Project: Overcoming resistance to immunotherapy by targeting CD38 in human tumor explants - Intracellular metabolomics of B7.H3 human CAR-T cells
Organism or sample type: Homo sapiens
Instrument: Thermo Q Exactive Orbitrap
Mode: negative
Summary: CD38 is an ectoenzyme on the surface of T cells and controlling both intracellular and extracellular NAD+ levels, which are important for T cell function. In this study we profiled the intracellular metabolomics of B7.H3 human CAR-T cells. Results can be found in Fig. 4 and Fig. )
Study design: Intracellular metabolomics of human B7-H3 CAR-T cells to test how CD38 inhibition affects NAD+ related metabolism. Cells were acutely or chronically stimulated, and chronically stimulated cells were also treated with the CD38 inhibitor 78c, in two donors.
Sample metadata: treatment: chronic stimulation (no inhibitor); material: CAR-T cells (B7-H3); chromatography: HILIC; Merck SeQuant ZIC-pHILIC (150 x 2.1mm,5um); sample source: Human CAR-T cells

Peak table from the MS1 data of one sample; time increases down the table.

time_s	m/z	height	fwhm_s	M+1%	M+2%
466	291.083	3.3e5	21	-	-
466	352.088	3.1e5	46	-	-
466	460.090	2.2e5	9	-	-
466	232.063	1.7e5	12	-	-
468	162.040	5.4e5	47	-	-
468	390.981	3.4e5	50	-	-
468	216.051	2.2e5	54	-	-
468	313.004	2.2e5	42	-	-
468	467.067	1.5e5	19	-	-
469	286.056	1.2e6	15	-	-
469	439.089	5.6e5	19	17	-
469	103.999	4.6e5	71	-	-
469	209.030	4.0e5	52	-	-
469	370.868	2.0e5	14	-	-
469	310.901	1.7e5	35	-	-
469	122.975	1.4e5	31	-	-
470	170.996	7.6e5	13	-	-
470	189.004	6.8e5	46	-	-
470	235.045	5.2e5	17	-	-
470	390.048	3.2e5	28	-	-
470	240.051	2.5e5	19	-	-
470	273.025	2.3e5	43	-	-
470	365.072	2.1e5	23	-	-
470	477.100	2.0e5	10	-	-
471	382.062	1.2e6	24	13	-
471	468.103	8.7e5	15	-	-
471	231.062	8.3e5	27	-	-
471	294.009	6.7e5	28	-	-
471	364.052	6.0e5	20	17	-
471	218.030	5.6e5	42	-	-
471	573.074	4.5e5	14	30	-
471	387.057	4.0e5	32	-	-
471	425.057	3.4e5	12	-	-
471	414.981	2.8e5	12	-	-
471	222.098	2.0e5	12	-	-
471	192.039	2.0e5	29	-	-
471	229.046	2.0e5	20	-	-
471	135.945	1.9e5	45	-	-
471	293.068	1.7e5	19	-	-
471	223.045	1.7e5	23	-	-
